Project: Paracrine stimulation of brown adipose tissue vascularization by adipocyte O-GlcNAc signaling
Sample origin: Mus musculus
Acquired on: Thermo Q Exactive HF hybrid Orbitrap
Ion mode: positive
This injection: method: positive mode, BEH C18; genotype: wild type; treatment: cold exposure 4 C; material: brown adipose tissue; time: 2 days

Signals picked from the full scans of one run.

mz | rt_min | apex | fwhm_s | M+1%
379.2607 | 9.95 | 1.9e6 | 3 | -
374.3052 | 9.95 | 1.4e6 | 3 | 25
350.3028 | 9.95 | 9.3e5 | 3 | -
328.3209 | 9.95 | 9.1e5 | 2 | -
325.2112 | 9.95 | 8.9e5 | 3 | -
356.2923 | 9.95 | 8.2e5 | 4 | -
357.2787 | 9.95 | 7.6e5 | 2 | -
253.1410 | 9.95 | 4.3e5 | 22 | -
278.2454 | 9.96 | 4.5e6 | 5 | 17
466.3294 | 9.96 | 4.0e6 | 3 | 21
301.2113 | 9.96 | 2.3e6 | 3 | -
360.3237 | 9.96 | 1.6e6 | 5 | 23
310.1697 | 9.96 | 1.4e6 | 3 | -
256.0403 | 9.96 | 1.2e6 | 7 | 14
341.1998 | 9.96 | 1.1e6 | 3 | -
457.2563 | 9.96 | 6.6e5 | 2 | -
435.2742 | 9.96 | 6.2e5 | 2 | -
90.9767 | 9.96 | 5.9e5 | 3 | -
234.0584 | 9.96 | 4.1e5 | 34 | -
156.0997 | 9.96 | 4.0e5 | 5 | -
189.0160 | 9.96 | 3.4e5 | 5 | -
356.1891 | 9.96 | 3.2e5 | 3 | -
327.2205 | 9.97 | 4.0e6 | 3 | 17
343.1928 | 9.97 | 4.0e6 | 3 | 18
302.2454 | 9.97 | 3.6e6 | 7 | 22
352.1932 | 9.97 | 2.6e6 | 3 | 21
311.1667 | 9.97 | 2.4e6 | 3 | 18
313.2048 | 9.97 | 2.4e6 | 3 | -
551.4357 | 9.97 | 1.9e6 | 3 | -
210.1103 | 9.97 | 1.7e6 | 7 | 11
343.2691 | 9.97 | 1.6e6 | 3 | 17
342.1959 | 9.97 | 1.6e6 | 3 | -
266.1727 | 9.97 | 1.3e6 | 7 | 21
384.2194 | 9.97 | 8.2e5 | 3 | -
538.3876 | 9.97 | 7.4e5 | 2 | -
194.1154 | 9.97 | 7.0e5 | 5 | -
351.1962 | 9.97 | 6.7e5 | 3 | -
375.2193 | 9.97 | 6.5e5 | 3 | -
361.2797 | 9.97 | 6.2e5 | 3 | -
386.2198 | 9.97 | 6.1e5 | 3 | -
329.1773 | 9.97 | 6.0e5 | 3 | -
560.3690 | 9.97 | 5.5e5 | 2 | -
814.6324 | 9.97 | 5.4e5 | 5 | -
315.1624 | 9.97 | 5.4e5 | 3 | -
155.1068 | 9.97 | 5.3e5 | 11 | -
321.2427 | 9.97 | 4.6e5 | 5 | -
311.2430 | 9.97 | 4.4e5 | 3 | -
336.2209 | 9.97 | 4.2e5 | 2 | -
375.2954 | 9.97 | 4.1e5 | 2 | -
347.1886 | 9.97 | 3.6e5 | 2 | -
352.2457 | 9.98 | 2.9e6 | 8 | 18
279.1016 | 9.98 | 2.4e6 | 76 | -
339.2866 | 9.98 | 2.2e6 | 2 | 23
589.5649 | 9.98 | 2.1e6 | 2 | -
301.1410 | 9.98 | 1.9e6 | 12 | 19
322.2504 | 9.98 | 1.6e6 | 2 | -
347.1252 | 9.98 | 1.6e6 | 12 | 24
71.0724 | 9.98 | 1.5e6 | 2 | -
325.1433 | 9.98 | 1.3e6 | 21 | 21
290.3028 | 9.98 | 1.2e6 | 3 | -
296.2194 | 9.98 | 1.1e6 | 10 | 15
186.2219 | 9.98 | 1.1e6 | 170 | -
337.2347 | 9.98 | 1.1e6 | 7 | -
240.1571 | 9.98 | 9.6e5 | 31 | -
455.3346 | 9.98 | 9.6e5 | 3 | 23
71.0730 | 9.98 | 9.4e5 | 3 | -
587.5489 | 9.98 | 8.5e5 | 2 | -
565.5670 | 9.98 | 8.5e5 | 3 | 28
76.5678 | 9.98 | 8.3e5 | 3 | -
76.5685 | 9.98 | 5.5e5 | 2 | -
317.3048 | 9.98 | 5.3e5 | 2 | -
267.1567 | 9.98 | 4.3e5 | 11 | -
282.2040 | 9.98 | 3.9e5 | 4 | -
203.0317 | 9.98 | 3.9e5 | 8 | -
271.2631 | 9.98 | 3.8e5 | 3 | -
86.9529 | 9.98 | 3.5e5 | 9 | -
140.0684 | 9.99 | 8.0e5 | 8 | -
331.2168 | 9.99 | 3.6e5 | 121 | -
163.0392 | 10.00 | 4.4e5 | 85 | -
836.6136 | 10.00 | 4.0e5 | 5 | 49
288.2872 | 10.00 | 3.8e5 | 5 | -
355.2606 | 10.01 | 5.2e6 | 3 | -
350.3052 | 10.01 | 3.6e6 | 3 | 25
90.0915 | 10.01 | 2.6e6 | 138 | -
206.1390 | 10.01 | 1.7e6 | 182 | -
333.2792 | 10.01 | 1.2e6 | 3 | -
186.1491 | 10.01 | 9.4e5 | 77 | -
170.1177 | 10.01 | 9.2e5 | 4 | -
593.5991 | 10.01 | 8.2e5 | 2 | -
305.2326 | 10.01 | 6.6e5 | 4 | -
323.2433 | 10.01 | 5.8e5 | 4 | -
439.2553 | 10.01 | 3.6e5 | 6 | -
399.1779 | 10.01 | 3.3e5 | 5 | -
603.4667 | 10.01 | 5.2e6 | 3 | 44
327.2269 | 10.01 | 4.5e6 | 3 | 15
337.2586 | 10.01 | 4.3e6 | 3 | 16
348.2661 | 10.01 | 4.3e6 | 2 | -
369.2086 | 10.01 | 4.0e6 | 3 | 22
336.1853 | 10.01 | 4.0e6 | 3 | 22
77.5763 | 10.01 | 3.5e6 | 2 | -
305.2450 | 10.01 | 3.2e6 | 2 | 18
316.3183 | 10.01 | 2.9e6 | 2 | -
353.2362 | 10.01 | 2.9e6 | 3 | 24
380.2093 | 10.01 | 2.7e6 | 3 | 22
265.2526 | 10.01 | 2.6e6 | 3 | 15
172.1334 | 10.01 | 2.6e6 | 11 | -
293.2838 | 10.01 | 2.5e6 | 2 | -
77.5770 | 10.01 | 2.4e6 | 2 | -
378.2090 | 10.01 | 2.4e6 | 3 | 16
355.3681 | 10.01 | 2.3e6 | 3 | 28
641.5957 | 10.01 | 2.3e6 | 2 | -
311.3090 | 10.01 | 2.2e6 | 3 | -
619.4378 | 10.01 | 2.1e6 | 2 | 37
83.0717 | 10.01 | 1.9e6 | 2 | -
355.1929 | 10.01 | 1.6e6 | 3 | 23
591.5829 | 10.01 | 1.5e6 | 3 | 42
367.2155 | 10.01 | 1.4e6 | 3 | 21
83.0725 | 10.01 | 1.3e6 | 2 | -
612.5561 | 10.01 | 1.2e6 | 4 | 47
368.2117 | 10.01 | 1.2e6 | 3 | -
341.1782 | 10.01 | 1.1e6 | 3 | -
365.3025 | 10.01 | 1.0e6 | 2 | -
618.4413 | 10.01 | 8.8e5 | 2 | -
77.8271 | 10.01 | 7.6e5 | 2 | -
630.5132 | 10.01 | 7.4e5 | 2 | -
300.2898 | 10.01 | 6.6e5 | 4 | -
587.4888 | 10.01 | 6.3e5 | 2 | -
335.1871 | 10.01 | 6.3e5 | 3 | -
387.1980 | 10.01 | 6.2e5 | 2 | -
148.0970 | 10.01 | 5.6e5 | 5 | -
123.0554 | 10.01 | 5.3e5 | 20 | -
77.8278 | 10.01 | 5.3e5 | 2 | -
377.2121 | 10.01 | 5.2e5 | 3 | -
646.4856 | 10.01 | 5.2e5 | 2 | -
141.0888 | 10.01 | 5.1e5 | 173 | -
247.2421 | 10.01 | 4.4e5 | 3 | -
178.1076 | 10.01 | 4.3e5 | 5 | -
130.0865 | 10.01 | 4.0e5 | 97 | -
400.2798 | 10.01 | 4.0e5 | 2 | -
136.0620 | 10.01 | 3.8e5 | 5 | -
297.2786 | 10.01 | 3.7e5 | 6 | -
815.6355 | 10.01 | 3.6e5 | 5 | -
638.5723 | 10.01 | 3.3e5 | 4 | -
339.2204 | 10.02 | 3.4e6 | 3 | 23
617.5114 | 10.02 | 2.6e6 | 4 | 41
375.2506 | 10.02 | 7.8e5 | 2 | -
368.2008 | 10.02 | 6.6e5 | 4 | -
370.2950 | 10.02 | 6.1e5 | 3 | -
162.1127 | 10.02 | 3.8e5 | 24 | -
114.0663 | 10.02 | 3.7e5 | 7 | -
391.2842 | 10.03 | 2.8e6 | 3 | 25
149.0235 | 10.03 | 2.4e6 | 85 | -
413.2662 | 10.03 | 1.7e6 | 3 | 27
267.2683 | 10.04 | 3.3e6 | 3 | 18
95.3228 | 10.04 | 2.4e6 | 2 | -
690.6005 | 10.04 | 2.4e6 | 2 | 51
365.3237 | 10.04 | 2.4e6 | 2 | -
345.2399 | 10.04 | 1.9e6 | 3 | 24
95.3238 | 10.04 | 1.6e6 | 2 | -
557.4437 | 10.04 | 1.2e6 | 2 | -
371.3155 | 10.04 | 1.1e6 | 3 | -
404.3735 | 10.04 | 9.6e5 | 2 | -
679.5182 | 10.04 | 8.3e5 | 3 | 48
285.2787 | 10.04 | 7.0e5 | 2 | -
695.4904 | 10.04 | 6.4e5 | 2 | 62
89.8275 | 10.04 | 6.1e5 | 2 | -
252.2170 | 10.04 | 5.5e5 | 81 | -
95.5737 | 10.04 | 5.1e5 | 2 | -
280.1049 | 10.04 | 4.9e5 | 49 | -
662.5701 | 10.04 | 4.6e5 | 3 | -
340.2625 | 10.04 | 4.3e5 | 4 | -
449.2854 | 10.04 | 4.1e5 | 7 | -
365.1359 | 10.04 | 4.0e5 | 7 | -
94.0841 | 10.04 | 3.3e5 | 2 | -
207.1593 | 10.05 | 5.3e6 | 153 | 12
378.2892 | 10.05 | 1.4e6 | 2 | 39
443.2681 | 10.05 | 1.1e6 | 3 | -
393.2975 | 10.05 | 9.6e5 | 2 | -
220.1545 | 10.05 | 6.8e5 | 190 | -
208.1404 | 10.05 | 6.3e5 | 2 | -
388.3421 | 10.05 | 6.3e5 | 2 | -
369.2997 | 10.05 | 5.6e5 | 2 | -
305.1570 | 10.05 | 4.7e5 | 190 | -
318.2405 | 10.05 | 3.9e5 | 13 | -
237.1612 | 10.06 | 6.8e5 | 2 | -
256.2272 | 10.06 | 6.0e5 | 3 | -
459.2404 | 10.06 | 5.4e5 | 2 | -
363.1980 | 10.09 | 3.3e6 | 3 | 18
353.2426 | 10.09 | 1.2e6 | 2 | -
331.2481 | 10.09 | 9.3e5 | 3 | -
309.2787 | 10.09 | 6.3e5 | 3 | -
367.1940 | 10.09 | 5.3e5 | 2 | -
331.2605 | 10.09 | 4.4e5 | 3 | -
267.1566 | 10.09 | 3.4e5 | 42 | -
336.3260 | 10.10 | 4.0e6 | 3 | 23
347.2256 | 10.10 | 3.7e6 | 3 | 20
358.3079 | 10.10 | 3.2e6 | 3 | -
362.2011 | 10.10 | 1.1e6 | 3 | 19
489.3134 | 10.10 | 5.8e5 | 3 | -
351.2890 | 10.10 | 5.5e5 | 3 | -
511.2955 | 10.10 | 4.6e5 | 2 | -
376.3209 | 10.10 | 4.2e5 | 2 | -
184.9858 | 10.11 | 3.9e5 | 67 | -
309.2099 | 10.12 | 3.5e5 | 3 | -
155.1068 | 10.12 | 3.3e5 | 124 | -
132.9584 | 10.13 | 4.8e6 | 9 | -
317.2450 | 10.14 | 4.0e5 | 2 | -
335.1668 | 10.14 | 3.5e5 | 13 | -
125.9864 | 10.15 | 8.3e5 | 8 | -
436.3212 | 10.15 | 1.6e6 | 3 | 35
335.2258 | 10.16 | 1.1e6 | 3 | 20
351.1980 | 10.16 | 6.8e5 | 3 | -
643.5276 | 10.18 | 1.1e6 | 6 | 44
638.5722 | 10.19 | 4.5e5 | 6 | 47
298.3104 | 10.21 | 1.5e6 | 3 | 18
320.2923 | 10.21 | 5.6e5 | 3 | -
161.0123 | 10.23 | 3.5e6 | 18 | -
125.9864 | 10.23 | 1.0e6 | 8 | -
90.9768 | 10.23 | 3.6e5 | 12 | -
357.3839 | 10.23 | 3.3e5 | 2 | -
169.1202 | 10.26 | 9.5e5 | 127 | -
334.3080 | 10.27 | 3.7e6 | 4 | 20
323.2256 | 10.27 | 3.3e6 | 3 | 18
355.2519 | 10.27 | 1.5e6 | 3 | 23
371.2243 | 10.27 | 1.5e6 | 3 | 19
339.1981 | 10.27 | 8.4e5 | 3 | -
329.2426 | 10.27 | 7.0e5 | 2 | 25
380.2247 | 10.27 | 6.6e5 | 3 | 24
241.1775 | 10.27 | 6.5e5 | 89 | -
338.2013 | 10.27 | 5.9e5 | 3 | -
371.3005 | 10.27 | 5.4e5 | 2 | -
140.0684 | 10.27 | 5.2e5 | 3 | -
370.2274 | 10.27 | 5.0e5 | 3 | -
341.2362 | 10.27 | 4.9e5 | 3 | -
341.1984 | 10.27 | 3.8e5 | 2 | -
369.2311 | 10.27 | 3.6e5 | 2 | -
499.2754 | 10.28 | 3.3e6 | 3 | 29
494.3200 | 10.28 | 2.6e6 | 3 | 26
477.2934 | 10.29 | 1.2e6 | 2 | 33
522.3515 | 10.29 | 3.8e5 | 3 | -
376.2976 | 10.30 | 1.4e6 | 3 | 25
344.3497 | 10.30 | 4.9e5 | 3 | -
90.0795 | 10.30 | 4.6e5 | 3 | -
321.3152 | 10.30 | 4.5e5 | 3 | 31
675.6758 | 10.31 | 4.5e6 | 3 | 49
349.2413 | 10.31 | 1.8e6 | 3 | 26
383.3995 | 10.31 | 1.7e6 | 3 | 25
697.6579 | 10.31 | 1.5e6 | 3 | 51
365.2137 | 10.31 | 1.4e6 | 3 | 22
84.5840 | 10.31 | 8.0e5 | 3 | -
422.2943 | 10.31 | 8.0e5 | 3 | 26
619.6138 | 10.31 | 5.4e5 | 3 | 42
364.2166 | 10.31 | 5.4e5 | 3 | -
84.5848 | 10.31 | 5.1e5 | 3 | -
355.2583 | 10.31 | 4.8e5 | 2 | -
365.2899 | 10.31 | 4.1e5 | 3 | -
88.0758 | 10.32 | 9.6e5 | 42 | -
76.0758 | 10.32 | 7.5e5 | 9 | -
224.1858 | 10.32 | 7.5e5 | 169 | -
135.1210 | 10.32 | 4.6e5 | 171 | -
188.6482 | 10.32 | 4.5e5 | 3 | -
438.2665 | 10.32 | 4.1e5 | 3 | -
404.3735 | 10.33 | 3.3e5 | 2 | -
409.3288 | 10.34 | 1.5e6 | 3 | 22
125.9864 | 10.34 | 1.0e6 | 4 | -
161.0123 | 10.37 | 3.8e6 | 2 | -
643.5275 | 10.37 | 5.1e5 | 6 | -
647.4592 | 10.38 | 9.1e5 | 6 | 44
134.9966 | 10.41 | 1.2e6 | 27 | -
125.9864 | 10.42 | 1.1e6 | 9 | -
88.0842 | 10.45 | 2.8e6 | 3 | -
670.4685 | 10.48 | 9.5e5 | 3 | 49
675.4229 | 10.48 | 3.6e5 | 2 | -
101.0085 | 10.49 | 4.1e6 | 35 | -
161.0123 | 10.55 | 4.3e6 | 13 | -
134.9966 | 10.55 | 1.2e6 | 6 | -
131.9616 | 10.56 | 4.4e6 | 33 | -
157.0838 | 10.56 | 6.8e5 | 128 | -
536.1665 | 10.56 | 6.3e5 | 3 | 40
130.1592 | 10.57 | 7.8e5 | 174 | -
255.2683 | 10.57 | 4.6e5 | 3 | -
133.0348 | 10.59 | 3.8e6 | 35 | -
340.3573 | 10.62 | 1.4e6 | 3 | 23
362.3393 | 10.62 | 8.1e5 | 3 | 21
429.3728 | 10.64 | 5.4e5 | 3 | -
469.3656 | 10.64 | 3.7e5 | 3 | -
366.3729 | 10.65 | 1.6e6 | 3 | 29
388.3550 | 10.65 | 1.1e6 | 3 | 24
88.0216 | 10.66 | 3.2e5 | 71 | -
125.9864 | 10.67 | 1.1e6 | 6 | -
161.0123 | 10.68 | 4.4e6 | 5 | -
101.0085 | 10.70 | 4.5e6 | 5 | -
115.0368 | 10.70 | 1.3e6 | 40 | -
615.5799 | 10.71 | 5.0e5 | 6 | 43
228.1208 | 10.71 | 4.5e5 | 91 | -
593.5987 | 10.71 | 4.2e5 | 6 | 43
145.0473 | 10.75 | 6.6e5 | 29 | -
161.0123 | 10.76 | 4.8e6 | 5 | -
131.9616 | 10.77 | 4.5e6 | 15 | -
172.0946 | 10.77 | 3.6e6 | 47 | -
98.0966 | 10.77 | 4.5e5 | 170 | -
133.0348 | 10.80 | 4.1e6 | 12 | -
125.9864 | 10.81 | 1.0e6 | 5 | -
128.0708 | 10.83 | 3.9e5 | 53 | -
698.4992 | 10.85 | 4.1e5 | 3 | 32
131.9616 | 10.86 | 4.7e6 | 12 | -
813.6849 | 10.86 | 4.7e5 | 6 | 54
426.3194 | 10.86 | 4.4e5 | 6 | 59
125.9864 | 10.88 | 1.1e6 | 4 | -
780.5537 | 10.89 | 3.7e5 | 4 | 40
125.9864 | 10.93 | 9.8e5 | 2 | -
762.5069 | 10.94 | 4.4e5 | 3 | -
400.7305 | 10.94 | 3.2e5 | 3 | -
830.5701 | 10.99 | 2.7e6 | 3 | 50
434.7621 | 10.99 | 1.5e6 | 3 | 45
852.5512 | 10.99 | 1.1e6 | 3 | 56
730.5385 | 10.99 | 4.0e5 | 3 | 42
442.7481 | 11.00 | 4.7e5 | 3 | 62
413.7385 | 11.03 | 6.6e5 | 3 | 59
619.5272 | 11.04 | 1.0e6 | 6 | 43
125.9864 | 11.04 | 1.0e6 | 8 | -
788.5225 | 11.04 | 8.1e5 | 3 | 52
134.9966 | 11.05 | 1.6e6 | 19 | -
756.5535 | 11.05 | 8.9e5 | 4 | 48
283.2995 | 11.05 | 3.5e5 | 4 | -
397.7541 | 11.06 | 4.8e5 | 4 | 55
806.5698 | 11.09 | 1.7e6 | 3 | 49
422.7620 | 11.09 | 1.0e6 | 3 | 50
828.5521 | 11.09 | 6.2e5 | 3 | 56
430.7479 | 11.09 | 3.7e5 | 3 | 44
780.5542 | 11.10 | 5.0e5 | 3 | 39
764.5222 | 11.13 | 3.5e5 | 3 | 53
401.7385 | 11.13 | 3.5e5 | 3 | 43
134.9966 | 11.14 | 1.4e6 | 6 | -
410.7619 | 11.17 | 3.8e6 | 4 | 54
804.5516 | 11.17 | 2.5e6 | 4 | 50
418.7480 | 11.17 | 1.2e6 | 4 | 53
418.2498 | 11.18 | 7.1e5 | 4 | -
402.7732 | 11.18 | 6.3e5 | 4 | 64
740.5231 | 11.22 | 8.9e5 | 3 | 38
389.7384 | 11.22 | 7.3e5 | 4 | 45
74.0965 | 11.22 | 3.4e5 | 179 | -
619.5273 | 11.23 | 9.7e5 | 5 | 41
161.0123 | 11.24 | 4.6e6 | 16 | -
296.2194 | 11.24 | 4.7e5 | 19 | -
200.2376 | 11.24 | 3.8e5 | 193 | -
614.5718 | 11.24 | 3.7e5 | 5 | 40
125.9864 | 11.25 | 1.0e6 | 13 | -
360.3236 | 11.25 | 8.2e5 | 10 | -
302.2454 | 11.25 | 3.4e5 | 19 | -
422.7620 | 11.29 | 1.1e6 | 4 | 46
128.0708 | 11.29 | 3.9e5 | 14 | -
131.9616 | 11.30 | 4.7e6 | 25 | -
806.5698 | 11.30 | 2.4e6 | 3 | 49
134.9966 | 11.30 | 1.5e6 | 14 | -
828.5521 | 11.30 | 9.2e5 | 3 | 47
371.2645 | 11.30 | 6.4e5 | 3 | 48
430.7481 | 11.30 | 4.0e5 | 3 | -
703.5748 | 11.31 | 9.6e5 | 3 | 49
141.0313 | 11.31 | 7.0e5 | 170 | -
725.5571 | 11.31 | 3.5e5 | 3 | 37
764.5223 | 11.34 | 2.4e6 | 3 | 42
401.7384 | 11.34 | 1.7e6 | 3 | 48
786.5046 | 11.34 | 5.1e5 | 3 | 42
409.7244 | 11.34 | 4.5e5 | 3 | 58
663.4542 | 11.35 | 3.8e6 | 4 | 45
680.4800 | 11.35 | 5.4e5 | 4 | 34
832.5860 | 11.35 | 4.0e5 | 3 | 58
708.5117 | 11.35 | 3.4e5 | 4 | 53
685.4354 | 11.36 | 2.2e6 | 4 | 44
732.5542 | 11.36 | 6.2e5 | 3 | 40
125.9864 | 11.40 | 1.0e6 | 5 | -
782.5694 | 11.41 | 4.8e6 | 3 | 48
790.5383 | 11.41 | 2.1e6 | 4 | 49
410.7619 | 11.41 | 1.6e6 | 4 | 45
804.5517 | 11.41 | 1.3e6 | 4 | 46
414.7463 | 11.41 | 1.3e6 | 4 | 55
812.5208 | 11.41 | 4.4e5 | 4 | 42
418.7478 | 11.41 | 4.1e5 | 4 | 56
422.7323 | 11.41 | 3.4e5 | 4 | 65
740.5230 | 11.46 | 1.1e6 | 3 | 51
125.9864 | 11.46 | 9.5e5 | 6 | -
389.7383 | 11.46 | 9.0e5 | 3 | 47
163.1331 | 11.46 | 5.7e5 | 170 | -
808.5855 | 11.47 | 8.6e5 | 3 | 44
423.7698 | 11.47 | 3.7e5 | 3 | 34
780.5512 | 11.49 | 3.1e6 | 5 | 45
369.3515 | 11.49 | 1.1e6 | 4 | 27
390.7731 | 11.49 | 9.0e5 | 4 | 60
406.2496 | 11.49 | 8.5e5 | 5 | -
777.5431 | 11.49 | 5.3e5 | 3 | 84
398.7619 | 11.50 | 4.5e6 | 4 | 47
406.7478 | 11.50 | 1.5e6 | 5 | 50
84.2840 | 11.50 | 5.4e5 | 5 | -
766.5379 | 11.52 | 6.9e5 | 5 | 51
402.7462 | 11.53 | 3.7e5 | 4 | 53
128.0706 | 11.54 | 3.3e5 | 6 | -
377.7384 | 11.55 | 5.1e5 | 3 | 35
716.5227 | 11.56 | 7.0e5 | 5 | 42
411.7697 | 11.57 | 2.4e6 | 4 | 46
